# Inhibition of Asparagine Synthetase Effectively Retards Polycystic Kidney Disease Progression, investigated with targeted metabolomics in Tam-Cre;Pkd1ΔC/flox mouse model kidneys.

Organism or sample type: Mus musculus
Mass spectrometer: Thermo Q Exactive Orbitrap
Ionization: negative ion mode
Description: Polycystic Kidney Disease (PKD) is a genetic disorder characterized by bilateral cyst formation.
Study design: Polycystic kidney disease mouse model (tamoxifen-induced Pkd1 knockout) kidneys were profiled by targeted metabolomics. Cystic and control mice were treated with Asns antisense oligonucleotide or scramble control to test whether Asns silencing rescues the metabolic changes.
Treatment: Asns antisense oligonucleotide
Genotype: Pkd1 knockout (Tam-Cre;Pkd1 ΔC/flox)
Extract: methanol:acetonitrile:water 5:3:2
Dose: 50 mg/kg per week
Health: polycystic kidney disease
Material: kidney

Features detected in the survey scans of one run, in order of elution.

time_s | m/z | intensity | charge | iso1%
37 | 321.050 | 4.3e5 | - | -
37 | 231.992 | 4.1e5 | - | -
37 | 211.001 | 3.8e5 | - | -
37 | 131.035 | 3.8e5 | - | -
37 | 145.014 | 3.2e5 | - | -
37 | 92.928 | 3.2e5 | - | -
37 | 256.949 | 3.1e5 | - | -
37 | 155.002 | 3.0e5 | - | -
37 | 80.975 | 2.7e5 | - | -
37 | 228.994 | 2.5e5 | - | -
37 | 174.017 | 2.5e5 | - | -
37 | 290.088 | 2.4e5 | - | -
37 | 105.019 | 2.4e5 | - | -
37 | 249.055 | 2.3e5 | - | -
37 | 348.037 | 2.3e5 | - | -
37 | 142.999 | 2.2e5 | - | -
37 | 185.022 | 2.1e5 | - | -
37 | 292.072 | 2.0e5 | - | -
37 | 190.018 | 1.9e5 | - | -
37 | 113.024 | 1.9e5 | - | -
37 | 229.002 | 1.9e5 | - | -
37 | 126.987 | 1.9e5 | - | -
37 | 209.067 | 1.7e5 | - | -
37 | 233.047 | 1.6e5 | - | -
37 | 329.112 | 1.6e5 | - | -
37 | 72.993 | 1.5e5 | - | -
37 | 98.967 | 1.5e5 | - | -
37 | 371.083 | 1.4e5 | - | -
37 | 284.045 | 1.4e5 | - | -
37 | 102.020 | 1.3e5 | - | -
37 | 299.100 | 1.3e5 | - | -
37 | 273.043 | 1.2e5 | - | -
37 | 253.057 | 1.1e5 | - | -
37 | 167.837 | 1.0e5 | - | -
37 | 201.077 | 9.6e4 | - | -
37 | 315.096 | 9.4e4 | - | -
37 | 168.832 | 8.1e4 | - | -
37 | 169.020 | 7.5e4 | - | -
37 | 371.098 | 6.0e5 | - | -
37 | 280.036 | 5.5e5 | - | -
37 | 432.075 | 5.1e5 | - | -
37 | 654.124 | 5.0e5 | - | -
37 | 186.046 | 4.6e5 | - | -
37 | 287.052 | 4.6e5 | - | -
37 | 152.002 | 4.6e5 | - | -
37 | 282.065 | 4.4e5 | - | -
37 | 203.067 | 4.2e5 | - | -
37 | 190.072 | 4.1e5 | - | -
37 | 159.030 | 3.6e5 | - | -
37 | 126.020 | 3.5e5 | - | -
37 | 593.144 | 3.4e5 | - | -
37 | 71.014 | 3.0e5 | - | -
37 | 386.003 | 2.8e5 | - | -
37 | 215.067 | 2.7e5 | - | -
37 | 116.035 | 2.5e5 | - | -
37 | 345.087 | 2.4e5 | - | -
37 | 302.055 | 2.3e5 | - | -
37 | 488.059 | 2.3e5 | - | -
37 | 164.012 | 2.0e5 | - | -
37 | 150.890 | 1.9e5 | - | -
37 | 318.042 | 1.8e5 | - | -
37 | 155.046 | 1.7e5 | - | -
37 | 203.093 | 1.6e5 | - | -
37 | 212.023 | 1.6e5 | - | -
37 | 94.925 | 1.5e5 | - | -
37 | 545.117 | 1.5e5 | - | -
37 | 216.088 | 1.4e5 | - | -
37 | 320.056 | 1.4e5 | - | -
37 | 94.981 | 1.2e5 | - | -
37 | 226.012 | 1.1e5 | - | -
37 | 478.090 | 9.9e4 | - | -
37 | 282.912 | 7.3e4 | - | -
37 | 426.035 | 6.9e4 | - | -
37 | 272.089 | 6.1e5 | - | -
37 | 160.062 | 5.9e5 | - | -
37 | 237.989 | 5.7e5 | - | -
37 | 613.160 | 5.0e5 | - | -
37 | 137.892 | 5.0e5 | - | -
37 | 447.096 | 4.8e5 | - | -
37 | 204.088 | 4.1e5 | - | -
37 | 175.989 | 3.4e5 | - | -
37 | 217.083 | 3.0e5 | - | -
37 | 158.046 | 2.9e5 | - | -
37 | 221.067 | 2.5e5 | - | -
37 | 111.020 | 2.4e5 | - | -
37 | 322.072 | 2.3e5 | - | -
37 | 331.555 | 2.3e5 | - | -
37 | 587.120 | 2.3e5 | - | -
37 | 76.519 | 2.3e5 | - | -
37 | 530.106 | 2.2e5 | - | -
37 | 112.040 | 2.0e5 | - | -
37 | 169.046 | 2.0e5 | - | -
37 | 277.002 | 1.8e5 | - | -
37 | 185.057 | 1.7e5 | - | -
37 | 421.055 | 1.3e5 | - | -
37 | 363.098 | 1.2e5 | - | -
37 | 316.012 | 1.2e5 | - | -
37 | 364.082 | 1.2e5 | - | -
37 | 747.268 | 1.0e5 | - | -
37 | 178.844 | 1.0e5 | - | -
37 | 205.072 | 7.6e4 | - | -
37 | 335.079 | 6.6e5 | - | -
37 | 281.031 | 4.5e5 | - | -
37 | 441.106 | 3.8e5 | - | -
37 | 630.162 | 3.0e5 | - | -
37 | 328.059 | 2.9e5 | - | -
37 | 155.010 | 2.8e5 | - | -
37 | 126.905 | 2.3e5 | - | -
37 | 477.125 | 2.2e5 | - | -
37 | 133.992 | 2.1e5 | - | -
37 | 155.866 | 2.0e5 | - | -
37 | 646.696 | 1.8e5 | 2 | 45
37 | 296.038 | 1.6e5 | - | -
37 | 197.970 | 1.6e5 | - | -
37 | 359.055 | 1.5e5 | - | -
37 | 147.959 | 1.5e5 | - | -
37 | 334.083 | 1.4e5 | - | -
37 | 82.954 | 1.3e5 | - | -
37 | 354.061 | 1.3e5 | - | -
37 | 219.978 | 1.1e5 | - | -
37 | 177.986 | 1.0e5 | - | -
37 | 261.985 | 9.9e4 | - | -
38 | 216.099 | 3.7e5 | - | -
38 | 247.049 | 8.8e4 | - | -
38 | 359.157 | 8.6e4 | - | -
38 | 389.091 | 8.4e4 | - | -
38 | 469.077 | 7.9e4 | - | -
38 | 196.029 | 1.9e5 | - | -
38 | 244.094 | 1.1e5 | - | -
38 | 628.707 | 1.0e5 | - | -
38 | 199.072 | 6.0e4 | - | -
38 | 234.976 | 6.5e5 | - | -
38 | 444.033 | 5.5e5 | - | -
38 | 487.075 | 4.0e5 | - | -
38 | 229.083 | 3.5e5 | - | -
38 | 236.971 | 2.4e5 | - | -
38 | 427.184 | 1.5e5 | - | -
38 | 347.103 | 1.4e5 | - | -
38 | 503.181 | 1.2e5 | - | -
38 | 260.125 | 9.8e4 | - | -
38 | 220.960 | 8.2e4 | - | -
39 | 178.018 | 3.9e5 | - | -
39 | 203.104 | 3.6e5 | - | -
39 | 320.092 | 3.1e5 | - | -
39 | 277.033 | 2.3e5 | - | -
39 | 217.119 | 1.9e5 | - | -
39 | 672.247 | 1.1e5 | - | -
39 | 202.987 | 9.1e4 | - | -
39 | 359.098 | 7.4e4 | - | -
39 | 82.030 | 6.2e4 | - | -
39 | 226.039 | 5.5e4 | - | -
39 | 561.112 | 5.7e5 | - | -
39 | 397.115 | 4.5e5 | - | -
39 | 445.981 | 4.5e5 | - | -
39 | 693.119 | 4.4e5 | - | -
39 | 347.053 | 3.8e5 | - | -
39 | 278.981 | 3.3e5 | - | -
39 | 526.119 | 2.4e5 | - | -
39 | 217.003 | 2.0e5 | - | -
39 | 320.075 | 1.9e5 | - | -
39 | 213.017 | 1.5e5 | - | -
39 | 109.041 | 1.2e5 | - | -
39 | 355.068 | 7.9e4 | - | -
39 | 201.025 | 6.8e4 | - | -
39 | 354.072 | 4.2e5 | - | -
39 | 121.030 | 3.4e5 | - | -
39 | 242.997 | 3.3e5 | - | -
39 | 596.166 | 2.7e5 | - | -
39 | 686.263 | 2.6e5 | 1 | 31
39 | 99.020 | 2.0e5 | - | -
39 | 596.085 | 1.9e5 | - | -
39 | 221.984 | 1.6e5 | - | -
39 | 274.141 | 1.4e5 | - | -
39 | 78.958 | 1.3e5 | - | -
39 | 175.061 | 1.3e5 | - | -
39 | 432.088 | 1.2e5 | - | -
39 | 396.056 | 1.1e5 | - | -
39 | 361.138 | 6.4e5 | - | -
39 | 895.316 | 4.8e5 | - | -
39 | 756.154 | 4.5e5 | - | -
39 | 888.242 | 4.4e5 | - | -
39 | 499.051 | 4.3e5 | - | -
39 | 115.051 | 4.1e5 | - | -
39 | 285.062 | 3.9e5 | - | -
39 | 365.115 | 3.5e5 | - | -
39 | 721.180 | 2.5e5 | - | -
39 | 388.149 | 2.0e5 | - | -
39 | 271.004 | 2.0e5 | - | -
39 | 318.096 | 1.8e5 | - | -
39 | 659.268 | 1.8e5 | - | -
39 | 222.044 | 1.6e5 | - | -
39 | 307.115 | 1.5e5 | - | -
39 | 222.062 | 1.4e5 | - | -
39 | 115.076 | 1.3e5 | - | -
39 | 753.283 | 1.3e5 | - | -
39 | 141.019 | 1.2e5 | - | -
39 | 237.062 | 1.2e5 | - | -
39 | 73.041 | 8.6e4 | - | -
39 | 528.107 | 8.5e4 | - | -
39 | 79.029 | 8.3e4 | - | -
